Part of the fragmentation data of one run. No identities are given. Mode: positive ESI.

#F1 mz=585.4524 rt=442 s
193.2006 9
200.9628 6
213.9450 9
294.9174 6
326.0547 4
349.2144 8
399.1695 7
484.3116 7
522.4191 4
529.3676 6
537.5306 4
538.9697 6
582.2804 4
582.3578 6
582.5884 8
585.4539 100

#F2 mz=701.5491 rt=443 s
80.9469 41
158.9582 8
174.1369 5
195.1042 6
219.2139 7
225.9818 7
285.0116 5
315.1589 6
315.2001 13
316.1976 7
333.2090 15
334.2043 14
362.9210 6
493.1628 8
617.4786 7
634.9609 6
647.5790 7
659.8453 6
684.5424 8
692.6512 7
699.3579 6
701.5486 100

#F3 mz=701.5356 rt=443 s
80.9468 100
82.9443 24
109.1024 20
119.0873 22
132.9869 31
146.9841 20
174.9498 18
197.0772 24
212.9252 22
253.0347 24
265.0287 27
266.9833 23
327.3022 20
333.2064 99
334.1965 20
423.7175 24
487.0162 22
489.4071 25
614.5565 18
645.5531 21
683.5682 28
699.3793 34

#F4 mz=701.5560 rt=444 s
80.9485 87
133.9775 5
217.9887 6
255.1195 7
285.0150 9
295.0870 6
301.0610 7
315.1003 6
315.1382 7
315.1881 12
333.2065 21
373.0884 7
401.8446 7
429.0960 7
452.8573 6
503.2604 9
614.4749 6
647.5640 20
657.4121 6
683.5487 12
699.4841 6
701.5554 100

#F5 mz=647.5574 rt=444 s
142.9707 5
164.9203 5
219.0163 4
253.0099 7
282.2732 7
344.8742 9
346.8727 9
348.9073 5
372.1111 7
406.8356 6
644.6316 6
644.9916 8
647.5620 100

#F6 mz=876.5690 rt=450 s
133.9911 6
146.9819 39
184.0742 14
226.9507 30
254.9028 10
296.8652 6
325.0041 7
336.9275 13
430.9222 7
525.8104 7
535.2526 8
625.5242 16
626.2512 8
626.5235 20
749.5175 39
750.2022 7
750.5114 16
808.5806 100
809.5855 49
810.5951 21
874.6661 14
876.5632 44

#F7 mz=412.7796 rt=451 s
86.0958 27
163.0161 23
166.0636 5
198.9660 5
214.8939 5
230.8984 5
235.9193 5
240.0325 5
244.9446 7
245.8667 5
319.1965 48
323.2328 9
337.2071 100
338.2102 12
339.2154 8
341.2446 13
342.2479 7
347.2429 7
351.3258 5
355.2155 7
380.8967 6
392.2687 6

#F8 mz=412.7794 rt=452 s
109.0994 11
111.0780 15
113.1342 13
128.9977 12
161.0488 12
174.9003 14
185.0122 20
220.9302 11
230.9630 16
255.1775 12
259.1060 10
301.1569 10
319.1941 23
320.2037 32
323.2405 11
337.2084 100
337.8535 11
341.3867 11
343.9833 15
359.2559 20
392.7802 11
412.7789 15

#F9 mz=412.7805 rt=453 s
86.0959 20
97.9865 11
125.0037 10
143.0155 10
203.1831 10
214.8469 11
247.1357 15
252.8073 13
271.1239 12
292.8429 11
300.9455 16
308.8141 14
319.2005 24
328.8636 11
337.2038 100
338.2150 19
339.0824 10
348.8293 10
366.8573 12
368.8138 10
398.9171 12
412.7858 12

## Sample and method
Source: Homo sapiens
Instrument: maXis
Preparation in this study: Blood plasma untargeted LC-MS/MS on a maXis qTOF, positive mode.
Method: LC-MS/MS positive mode maXis
Material: blood plasma
Treatment: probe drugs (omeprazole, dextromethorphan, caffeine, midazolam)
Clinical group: before antibiotics
Time: 000 min after dosing
Data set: INN - Drug Metabolism Blood
MassIVE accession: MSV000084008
